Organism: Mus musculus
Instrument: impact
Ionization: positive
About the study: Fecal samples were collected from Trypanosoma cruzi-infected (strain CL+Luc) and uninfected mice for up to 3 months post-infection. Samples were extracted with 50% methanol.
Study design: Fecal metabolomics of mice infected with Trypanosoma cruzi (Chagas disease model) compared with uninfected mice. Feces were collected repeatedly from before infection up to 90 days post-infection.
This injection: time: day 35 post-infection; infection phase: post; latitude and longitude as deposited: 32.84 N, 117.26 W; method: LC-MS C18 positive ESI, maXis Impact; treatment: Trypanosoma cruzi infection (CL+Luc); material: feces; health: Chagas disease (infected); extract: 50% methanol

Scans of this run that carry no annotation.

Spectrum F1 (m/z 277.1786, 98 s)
> 84.965 4
> 91.060 5
> 100.081 8
> 116.077 12
> 118.091 14
> 119.054 6
> 136.080 29
> 152.958 5
> 168.931 5
> 183.917 4
> 198.936 11
> 216.946 14
> 230.935 4
> 234.955 100
> 235.957 14
> 236.956 6
> 248.941 5
> 252.966 32

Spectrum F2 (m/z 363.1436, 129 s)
> 69.016 7
> 86.040 9
> 86.105 5
> 111.062 8
> 113.076 5
> 141.071 6
> 144.088 6
> 150.058 11
> 205.100 6
> 219.082 9
> 260.107 41
> 261.108 6
> 278.116 40
> 304.095 100
> 305.101 12
> 320.898 7
> 337.206 5
> 338.916 5

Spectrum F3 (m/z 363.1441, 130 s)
> 84.086 4
> 86.041 7
> 111.061 5
> 113.076 4
> 140.076 4
> 144.087 4
> 150.060 6
> 205.099 5
> 231.082 4
> 232.112 6
> 260.109 32
> 261.110 5
> 278.118 35
> 279.120 6
> 304.097 100
> 305.101 13
> 317.185 5
> 338.916 6

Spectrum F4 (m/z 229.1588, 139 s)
> 69.075 6
> 70.072 40
> 72.087 15
> 84.087 6
> 86.102 76
> 110.079 5
> 113.968 8
> 116.075 100
> 123.050 11
> 184.972 5
> 209.954 5

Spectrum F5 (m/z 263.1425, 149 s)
> 70.074 16
> 84.087 11
> 107.055 18
> 115.061 16
> 120.087 10
> 130.070 16
> 137.064 37
> 142.069 34
> 145.082 9
> 159.096 13
> 170.065 100
> 171.069 19
> 188.075 28
> 197.041 23
> 215.054 9
> 234.954 14
> 241.032 9
> 244.938 9

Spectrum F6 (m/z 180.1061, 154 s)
> 91.058 11
> 93.077 6
> 103.059 34
> 104.055 5
> 120.086 100
> 121.071 8
> 123.049 6
> 135.028 5
> 138.968 10
> 140.966 6
> 156.978 12
> 158.976 8
> 160.043 6
> 170.967 5
> 174.990 31
> 176.985 11

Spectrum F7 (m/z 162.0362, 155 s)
> 79.060 4
> 89.045 27
> 90.043 3
> 105.046 3
> 105.063 3
> 106.070 7
> 107.055 10
> 116.055 100
> 117.060 10
> 119.024 4
> 128.028 6
> 133.057 12
> 134.066 28
> 143.041 5
> 144.049 59
> 145.055 10
> 146.065 7
> 148.044 4

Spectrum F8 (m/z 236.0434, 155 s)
> 116.054 8
> 120.088 4
> 134.065 11
> 144.048 13
> 146.065 6
> 161.052 6
> 162.060 100
> 163.062 8
> 164.077 6
> 174.028 7
> 192.038 15
> 202.022 16
> 208.066 7
> 210.050 12
> 216.942 7
> 218.018 5
> 220.032 12
> 228.057 11

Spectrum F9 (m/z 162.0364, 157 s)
> 89.044 38
> 91.060 5
> 105.050 3
> 106.070 5
> 107.054 10
> 116.055 100
> 117.061 11
> 133.057 8
> 134.065 36
> 144.050 64
> 145.054 9
> 146.065 4

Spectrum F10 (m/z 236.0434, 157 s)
> 116.056 8
> 134.064 11
> 136.079 4
> 144.049 19
> 146.064 4
> 162.059 100
> 163.064 10
> 164.074 4
> 174.026 6
> 190.054 5
> 192.036 7
> 202.022 9
> 208.009 5
> 208.034 4
> 210.048 17
> 218.015 6
> 220.031 13
> 228.059 7

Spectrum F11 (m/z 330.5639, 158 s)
> 144.050 4
> 162.060 100
> 163.063 10
> 192.038 4
> 202.022 9
> 208.064 9
> 210.048 8
> 220.032 11
> 228.058 6
> 236.028 4
> 238.042 15
> 246.012 9
> 254.037 6
> 256.053 13
> 264.021 21
> 282.032 41
> 283.035 4
> 300.041 7

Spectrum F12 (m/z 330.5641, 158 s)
> 134.065 4
> 144.049 5
> 162.060 100
> 163.063 9
> 192.037 5
> 202.022 9
> 208.065 10
> 210.048 8
> 220.032 9
> 228.059 5
> 238.043 13
> 246.011 9
> 254.037 7
> 256.053 13
> 264.022 19
> 282.032 40
> 283.035 5
> 300.042 6

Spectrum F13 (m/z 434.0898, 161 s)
> 162.060 71
> 163.063 8
> 190.054 10
> 208.064 16
> 230.046 100
> 231.049 6
> 246.011 7
> 256.053 4
> 264.022 16
> 282.032 37
> 283.035 5
> 300.042 5

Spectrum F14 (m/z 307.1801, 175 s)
> 70.072 100
> 84.087 26
> 86.103 25
> 110.078 25
> 112.092 93
> 129.109 16
> 130.091 16
> 137.064 46
> 146.031 17
> 146.065 16
> 147.117 13
> 156.081 16
> 162.058 19
> 175.125 19
> 203.038 33
> 221.048 28
> 305.161 14
> 307.181 27

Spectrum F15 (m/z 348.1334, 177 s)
> 70.073 7
> 84.087 8
> 86.104 10
> 105.062 8
> 110.077 11
> 120.086 6
> 129.107 11
> 132.049 48
> 136.081 7
> 146.064 5
> 183.090 6
> 216.115 8
> 244.111 28
> 248.144 18
> 328.012 6
> 330.123 100
> 331.127 18
> 348.134 79

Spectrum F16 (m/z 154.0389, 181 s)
> 56.973 10
> 89.044 5
> 117.063 13
> 128.054 100
> 129.058 25
> 130.068 15
> 132.049 10
> 144.048 6
> 145.056 14
> 146.065 67

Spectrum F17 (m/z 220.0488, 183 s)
> 84.088 3
> 107.054 7
> 116.054 5
> 117.061 4
> 118.070 10
> 128.054 32
> 129.057 6
> 130.071 9
> 132.049 7
> 146.064 100
> 147.070 6
> 162.060 4
> 174.025 7
> 184.011 18
> 186.027 9
> 192.037 5
> 202.021 32
> 204.037 6

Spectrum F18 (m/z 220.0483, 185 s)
> 91.060 9
> 107.055 21
> 110.077 10
> 118.071 12
> 128.054 36
> 129.053 15
> 130.071 17
> 146.065 100
> 156.060 52
> 160.027 23
> 162.058 12
> 169.029 19
> 174.024 30
> 183.029 12
> 184.010 31
> 186.028 13
> 202.022 36
> 204.042 9

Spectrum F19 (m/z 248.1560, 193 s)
> 84.087 16
> 91.060 9
> 103.060 6
> 107.054 13
> 112.117 22
> 113.076 14
> 119.054 10
> 120.061 9
> 129.143 6
> 131.055 13
> 155.123 62
> 179.089 7
> 182.078 7
> 197.101 7
> 207.084 7
> 210.071 15
> 225.095 100
> 226.098 14

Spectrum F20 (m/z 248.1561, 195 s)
> 84.087 12
> 91.059 11
> 103.059 7
> 107.055 18
> 112.118 23
> 113.077 10
> 131.054 10
> 155.123 64
> 179.090 7
> 182.076 7
> 205.022 8
> 207.084 7
> 209.043 7
> 210.072 11
> 223.031 20
> 225.094 100
> 226.099 15
> 241.043 10

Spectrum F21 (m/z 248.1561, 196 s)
> 84.087 14
> 91.060 8
> 103.059 6
> 107.054 10
> 112.117 20
> 113.076 11
> 119.054 8
> 120.062 9
> 131.054 8
> 155.123 58
> 156.125 6
> 182.077 8
> 207.085 7
> 210.071 13
> 211.077 6
> 223.031 8
> 225.095 100
> 226.098 10

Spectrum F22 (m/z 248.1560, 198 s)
> 84.086 14
> 91.060 11
> 103.059 5
> 104.068 5
> 107.054 10
> 112.117 26
> 113.076 13
> 119.054 6
> 120.062 9
> 131.054 12
> 155.123 58
> 179.089 7
> 182.076 6
> 207.086 6
> 210.072 13
> 211.077 6
> 225.095 100
> 226.098 14

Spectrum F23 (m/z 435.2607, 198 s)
> 70.072 37
> 84.087 42
> 86.102 100
> 110.076 28
> 129.108 50
> 136.082 43
> 147.118 40
> 185.168 51
> 199.111 56
> 204.137 44
> 215.143 34
> 220.112 42
> 227.108 62
> 287.119 52
> 301.153 32
> 305.130 47
> 318.181 37
> 433.280 39

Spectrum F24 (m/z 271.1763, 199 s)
> 84.087 16
> 91.059 7
> 105.074 5
> 107.054 100
> 112.118 37
> 113.077 10
> 120.086 6
> 121.071 10
> 129.144 7
> 133.071 6
> 135.048 24
> 150.072 44
> 155.123 52
> 163.080 19
> 165.094 22
> 191.075 44
> 206.121 12
> 212.180 6

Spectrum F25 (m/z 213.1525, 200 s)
> 79.060 11
> 83.055 6
> 84.965 4
> 91.060 11
> 93.076 29
> 95.054 3
> 97.070 4
> 105.050 7
> 105.075 6
> 107.054 3
> 107.091 14
> 133.106 12
> 135.122 100
> 136.125 6
> 149.137 6

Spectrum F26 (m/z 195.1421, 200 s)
> 79.060 19
> 81.076 6
> 91.060 11
> 93.076 18
> 97.071 5
> 105.051 10
> 105.074 12
> 107.054 12
> 107.090 27
> 133.105 11
> 135.050 13
> 135.122 100
> 136.126 6
> 137.064 5
> 146.065 5
> 147.070 6
> 174.986 8

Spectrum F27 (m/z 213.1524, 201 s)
> 67.058 4
> 77.043 5
> 79.061 26
> 81.076 8
> 83.055 7
> 91.060 11
> 93.076 32
> 97.069 4
> 105.050 11
> 105.077 9
> 107.090 21
> 111.087 8
> 133.106 16
> 135.122 100
> 136.125 6
> 139.080 3
> 149.139 7
> 151.115 4

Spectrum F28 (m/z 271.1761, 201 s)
> 84.086 21
> 107.055 100
> 112.117 35
> 113.077 13
> 120.086 10
> 133.069 12
> 134.078 11
> 135.048 19
> 149.063 10
> 150.072 57
> 151.079 11
> 155.122 45
> 156.125 9
> 157.105 9
> 163.079 11
> 165.094 22
> 191.075 39
> 197.132 10

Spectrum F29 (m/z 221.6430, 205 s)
> 72.088 3
> 105.050 5
> 107.054 100
> 108.057 7
> 121.070 4
> 134.064 3
> 144.050 9
> 162.060 37
> 163.063 3
> 206.122 22

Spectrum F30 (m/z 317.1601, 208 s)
> 86.102 10
> 120.085 3
> 131.092 3
> 140.075 5
> 157.139 7
> 159.096 7
> 162.063 3
> 175.091 7
> 179.075 4
> 200.089 3
> 202.102 6
> 245.140 100
> 246.145 9
> 269.039 4
> 273.102 6
> 274.082 3
> 287.050 6
> 317.160 95

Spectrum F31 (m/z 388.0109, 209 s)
> 86.101 3
> 120.086 3
> 126.027 9
> 177.017 8
> 235.003 100
> 236.008 20
> 237.001 8
> 319.176 20
> 386.221 5
> 388.013 26

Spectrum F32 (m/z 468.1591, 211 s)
> 86.102 2
> 120.086 2
> 137.065 3
> 205.136 2
> 206.121 12
> 235.148 2
> 236.132 15
> 249.101 2
> 277.195 2
> 306.222 2
> 307.201 3
> 324.227 2
> 352.078 3
> 410.119 2
> 425.955 2
> 443.969 5
> 455.257 3
> 468.160 100

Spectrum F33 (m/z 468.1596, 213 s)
> 86.103 5
> 107.054 4
> 110.077 4
> 120.086 7
> 137.066 11
> 147.050 5
> 159.098 4
> 177.060 4
> 206.122 44
> 235.147 5
> 236.132 21
> 250.147 9
> 277.199 4
> 307.205 7
> 324.232 6
> 443.967 6
> 455.256 22
> 468.160 100

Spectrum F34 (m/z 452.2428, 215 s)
> 84.087 4
> 86.102 13
> 100.081 42
> 120.086 9
> 126.097 7
> 146.086 100
> 147.089 9
> 147.120 3
> 156.071 12
> 180.105 4
> 213.165 7
> 239.180 16
> 241.158 8
> 259.169 18
> 260.175 4
> 299.185 8
> 347.132 9
> 365.142 6

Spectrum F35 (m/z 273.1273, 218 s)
> 84.086 23
> 107.054 10
> 110.076 7
> 116.057 6
> 131.090 7
> 134.064 8
> 162.060 100
> 163.062 12
> 165.999 12
> 184.010 11
> 191.073 7
> 201.061 32
> 201.093 7
> 202.021 7
> 220.033 8
> 234.955 32
> 252.966 10
> 273.128 24

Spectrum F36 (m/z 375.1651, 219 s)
> 86.102 24
> 120.085 14
> 130.072 5
> 133.106 6
> 137.064 6
> 147.121 5
> 149.062 6
> 166.090 12
> 172.118 12
> 185.170 11
> 208.062 6
> 216.128 6
> 217.140 8
> 245.139 7
> 303.145 100
> 304.149 14
> 317.163 6
> 375.167 70

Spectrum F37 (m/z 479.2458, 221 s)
> 86.102 7
> 116.076 30
> 120.086 38
> 126.027 9
> 142.128 5
> 147.122 9
> 157.106 6
> 175.117 8
> 187.149 100
> 188.151 10
> 193.127 10
> 215.143 33
> 263.143 36
> 264.145 6
> 354.231 23
> 355.233 5
> 407.226 7
> 479.246 23

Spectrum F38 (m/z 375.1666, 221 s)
> 70.072 7
> 86.102 29
> 105.075 7
> 110.075 11
> 119.090 7
> 120.086 40
> 130.069 7
> 136.080 6
> 137.062 7
> 149.063 7
> 166.092 11
> 185.169 15
> 188.077 9
> 217.139 9
> 263.143 14
> 303.145 100
> 304.148 12
> 375.165 71

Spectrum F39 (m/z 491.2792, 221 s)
> 70.072 11
> 86.103 31
> 98.101 15
> 110.075 23
> 116.076 31
> 120.086 45
> 129.109 19
> 136.079 12
> 145.066 100
> 155.124 10
> 171.155 19
> 199.149 79
> 200.151 9
> 201.127 9
> 227.143 31
> 263.143 35
> 469.215 17
> 489.236 9

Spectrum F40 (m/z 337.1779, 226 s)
> 124.081 16
> 136.080 37
> 164.075 100
> 165.079 7
> 182.086 22

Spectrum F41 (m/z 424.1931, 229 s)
> 86.102 3
> 120.085 4
> 124.081 17
> 167.075 5
> 180.106 100
> 181.110 12
> 236.063 3
> 254.072 3
> 292.230 4
> 303.174 17
> 421.307 3

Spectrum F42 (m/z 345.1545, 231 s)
> 120.087 4
> 144.085 3
> 147.120 3
> 190.127 5
> 215.127 6
> 273.134 100
> 274.139 9
> 287.150 11
> 299.104 5
> 309.091 3
> 327.104 4
> 345.155 84

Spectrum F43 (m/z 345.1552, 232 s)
> 86.102 4
> 95.055 3
> 95.092 3
> 116.075 4
> 119.091 6
> 130.072 4
> 137.065 4
> 166.089 4
> 215.129 5
> 230.045 3
> 273.135 100
> 274.137 10
> 287.152 12
> 291.080 3
> 299.108 4
> 309.091 5
> 345.155 99

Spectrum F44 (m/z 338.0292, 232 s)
> 107.056 3
> 116.021 5
> 120.086 4
> 123.047 6
> 124.080 11
> 130.068 4
> 136.081 16
> 164.075 50
> 165.079 8
> 177.020 4
> 182.085 10
> 183.089 4
> 235.003 100
> 236.006 14
> 237.001 6
> 292.024 5
> 323.168 3
> 338.032 5

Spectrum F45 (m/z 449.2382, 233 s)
> 86.102 5
> 116.076 3
> 120.087 11
> 130.070 7
> 137.063 3
> 143.123 3
> 159.096 8
> 180.106 11
> 262.110 4
> 263.119 3
> 308.117 8
> 325.139 3
> 377.217 100
> 378.221 17
> 427.203 5
> 447.232 4
> 449.237 80

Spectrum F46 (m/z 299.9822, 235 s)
> 177.016 41
> 178.018 4
> 189.968 21
> 193.977 34
> 196.011 4
> 203.032 6
> 207.978 51
> 208.982 4
> 225.989 67
> 235.003 100
> 236.006 14
> 237.000 9
> 243.999 72
> 245.001 6
> 245.996 3
> 262.008 4
> 281.009 25
> 283.976 5

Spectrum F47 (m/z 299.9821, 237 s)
> 177.016 45
> 178.020 5
> 189.968 30
> 193.977 34
> 196.010 5
> 203.032 8
> 207.978 50
> 225.988 68
> 226.991 6
> 235.003 100
> 236.007 13
> 237.000 8
> 243.999 77
> 245.002 6
> 262.009 4
> 281.008 26
> 282.012 4
> 283.976 5

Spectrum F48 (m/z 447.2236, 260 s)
> 110.076 3
> 137.065 7
> 180.107 3
> 250.147 11
> 251.155 4
> 267.176 6
> 271.210 4
> 317.197 10
> 369.068 6
> 375.203 100
> 376.205 18
> 387.079 9
> 389.217 6
> 445.260 4
> 447.223 95

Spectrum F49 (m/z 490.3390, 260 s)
> 85.035 11
> 86.103 20
> 116.076 28
> 120.086 100
> 145.107 13
> 147.120 11
> 157.108 14
> 159.120 12
> 166.091 17
> 173.134 13
> 185.168 22
> 213.165 18
> 233.170 25
> 275.205 15
> 293.215 25
> 345.145 12
> 367.180 11
> 490.338 94

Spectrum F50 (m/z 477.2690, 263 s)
> 126.027 5
> 126.094 3
> 159.122 3
> 180.107 4
> 337.256 3
> 343.165 2
> 351.188 2
> 405.248 79
> 406.251 15
> 477.269 100

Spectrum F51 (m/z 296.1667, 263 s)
> 110.065 25
> 120.086 9
> 124.081 100
> 125.087 42
> 126.096 11
> 136.080 30
> 159.123 8
> 164.075 35
> 211.128 54
> 212.134 17
> 225.141 24
> 239.158 11
> 269.132 14
> 270.138 9
> 271.146 21
> 283.148 22
> 285.162 78
> 286.167 16

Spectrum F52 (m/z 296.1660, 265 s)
> 96.087 15
> 110.065 21
> 124.081 100
> 125.087 51
> 136.081 35
> 164.075 45
> 180.107 15
> 211.127 48
> 212.133 28
> 213.138 17
> 224.133 14
> 225.143 40
> 269.130 15
> 270.137 24
> 271.145 14
> 283.147 24
> 285.162 81
> 286.167 24

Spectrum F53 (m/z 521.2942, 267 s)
> 121.107 2
> 126.028 3
> 147.120 2
> 148.010 4
> 180.107 3
> 320.084 2
> 343.166 3
> 344.173 2
> 396.279 3
> 397.284 2
> 449.274 49
> 450.279 12
> 451.281 2
> 486.266 3
> 519.276 2
> 519.334 3
> 521.295 100

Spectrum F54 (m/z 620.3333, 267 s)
> 148.009 37
> 206.122 69
> 277.195 51
> 373.178 94
> 395.258 22
> 454.273 50
> 455.271 17
> 464.220 39
> 465.227 41
> 466.236 100
> 467.242 53
> 468.251 29
> 472.282 44
> 484.251 36
> 502.261 36
> 520.271 44
> 589.300 19
> 591.317 34

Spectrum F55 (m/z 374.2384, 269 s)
> 81.076 59
> 95.091 100
> 105.075 34
> 107.090 60
> 109.106 52
> 119.090 46
> 121.105 37
> 133.106 51
> 135.122 47
> 145.106 58
> 147.122 51
> 159.122 36
> 161.137 37
> 211.152 39
> 247.174 37
> 261.224 42
> 279.235 35
> 355.267 40

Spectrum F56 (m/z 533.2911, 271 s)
> 85.033 10
> 126.027 26
> 144.107 14
> 148.010 8
> 162.117 9
> 163.116 5
> 180.107 5
> 211.153 8
> 229.161 7
> 247.172 18
> 349.203 6
> 372.185 9
> 407.293 16
> 408.276 67
> 409.280 22
> 531.288 10
> 531.331 7
> 533.292 100

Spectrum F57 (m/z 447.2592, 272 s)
> 110.076 3
> 124.080 3
> 140.112 3
> 253.197 4
> 375.238 100
> 376.240 19
> 445.259 3
> 447.260 85

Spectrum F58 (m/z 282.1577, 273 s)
> 59.003 3
> 81.076 3
> 85.033 3
> 93.076 4
> 119.088 3
> 125.008 4
> 131.091 4
> 177.017 35
> 181.104 3
> 193.978 17
> 194.980 5
> 199.998 4
> 234.129 4
> 235.003 100
> 236.008 16
> 237.001 9

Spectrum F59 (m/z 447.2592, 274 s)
> 124.082 4
> 253.197 4
> 375.238 100
> 376.240 23
> 377.244 3
> 445.259 5
> 447.259 90

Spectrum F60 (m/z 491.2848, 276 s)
> 233.168 3
> 351.189 3
> 369.199 3
> 419.264 78
> 420.269 18
> 421.269 3
> 489.317 4
> 491.284 100

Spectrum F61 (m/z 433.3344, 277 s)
> 105.075 13
> 107.090 14
> 119.091 15
> 145.105 17
> 146.031 20
> 159.122 23
> 199.154 17
> 228.052 100
> 229.059 96
> 240.110 27
> 253.199 15
> 293.216 14
> 304.122 14
> 368.231 18
> 397.315 22
> 413.306 20
> 414.231 19
> 431.281 22

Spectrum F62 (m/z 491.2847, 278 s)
> 180.106 3
> 204.070 4
> 367.130 6
> 368.135 4
> 369.145 4
> 419.263 61
> 420.267 15
> 489.319 2
> 491.285 100

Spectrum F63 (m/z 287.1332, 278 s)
> 85.034 51
> 103.043 7
> 119.089 6
> 121.107 8
> 131.091 7
> 144.106 21
> 145.107 8
> 147.121 7
> 159.122 9
> 162.117 52
> 163.974 36
> 181.983 100
> 199.994 86
> 203.107 11
> 218.005 24
> 235.992 6
> 240.998 7
> 278.042 6

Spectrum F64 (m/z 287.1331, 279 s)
> 85.034 64
> 86.039 9
> 91.061 12
> 105.076 10
> 119.092 9
> 135.122 11
> 144.106 17
> 145.106 11
> 146.109 9
> 147.122 12
> 159.122 11
> 162.117 57
> 163.972 70
> 180.102 9
> 181.984 91
> 199.994 100
> 203.105 25
> 218.005 15

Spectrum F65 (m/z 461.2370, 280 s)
> 109.107 6
> 126.027 8
> 130.057 6
> 132.107 8
> 144.106 13
> 148.065 7
> 159.122 7
> 180.108 7
> 228.051 26
> 256.046 13
> 315.082 6
> 331.210 14
> 334.133 8
> 389.217 86
> 390.222 18
> 459.236 9
> 459.287 9
> 461.237 100

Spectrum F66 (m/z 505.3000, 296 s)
> 115.091 2
> 121.108 1
> 135.120 1
> 145.108 1
> 147.122 2
> 159.124 2
> 213.167 1
> 255.176 1
> 355.266 3
> 389.222 1
> 433.280 37
> 434.283 11
> 447.296 9
> 448.299 2
> 489.371 1
> 502.293 1
> 503.302 4
> 505.301 100

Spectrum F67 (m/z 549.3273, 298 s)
> 159.120 2
> 180.105 2
> 381.318 7
> 382.321 2
> 399.328 3
> 417.339 2
> 428.195 2
> 429.299 2
> 430.303 3
> 445.204 2
> 455.317 6
> 473.328 2
> 477.305 32
> 478.309 9
> 479.315 2
> 546.349 4
> 547.362 22
> 549.327 100

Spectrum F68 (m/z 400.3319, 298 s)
> 95.091 22
> 107.091 26
> 119.093 27
> 121.106 28
> 133.105 23
> 135.121 21
> 145.106 46
> 147.122 31
> 159.123 48
> 161.137 21
> 171.121 22
> 173.135 22
> 185.139 22
> 199.153 37
> 213.168 40
> 227.182 22
> 381.317 100
> 382.322 34

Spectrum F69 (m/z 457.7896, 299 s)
> 81.077 4
> 121.107 4
> 131.076 3
> 135.123 4
> 147.121 4
> 149.102 19
> 159.122 8
> 161.136 4
> 173.136 4
> 180.107 6
> 355.266 12
> 387.237 8
> 389.254 100
> 390.259 8
> 429.232 8
> 431.267 8
> 445.206 4
> 447.243 7

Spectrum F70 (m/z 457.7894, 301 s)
> 105.077 6
> 107.090 5
> 131.078 6
> 135.121 6
> 147.121 6
> 149.100 21
> 159.123 10
> 161.136 5
> 173.137 5
> 180.105 5
> 355.265 14
> 389.254 100
> 390.254 8
> 411.219 5
> 429.235 5
> 431.265 8
> 447.245 10
> 455.241 8

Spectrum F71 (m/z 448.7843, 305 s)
> 135.121 14
> 145.106 17
> 147.122 20
> 159.121 34
> 161.138 20
> 173.136 16
> 337.257 17
> 353.250 20
> 355.266 97
> 356.269 20
> 373.277 16
> 411.224 22
> 427.216 41
> 429.232 54
> 430.237 16
> 445.228 100
> 446.232 30
> 447.244 100

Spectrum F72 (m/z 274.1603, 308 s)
> 81.076 17
> 95.091 27
> 105.075 33
> 107.091 21
> 119.092 22
> 131.091 19
> 159.121 32
> 161.138 16
> 196.098 24
> 200.119 29
> 206.118 39
> 215.123 100
> 217.081 18
> 224.129 95
> 233.133 26
> 251.102 21
> 269.107 20
> 271.124 16

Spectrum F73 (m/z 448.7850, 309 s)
> 95.092 4
> 133.107 6
> 135.123 5
> 145.106 5
> 147.122 6
> 159.121 12
> 161.138 6
> 195.142 4
> 355.265 27
> 356.270 5
> 373.277 4
> 411.226 8
> 429.233 36
> 430.237 9
> 437.278 6
> 446.282 8
> 446.783 5
> 447.244 100

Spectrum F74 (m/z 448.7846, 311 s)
> 105.076 5
> 124.081 9
> 133.107 7
> 135.122 5
> 140.112 8
> 147.122 6
> 159.122 12
> 161.137 6
> 337.257 5
> 355.266 31
> 356.268 8
> 373.277 5
> 411.224 8
> 429.234 34
> 430.236 14
> 445.226 5
> 446.274 10
> 447.243 100
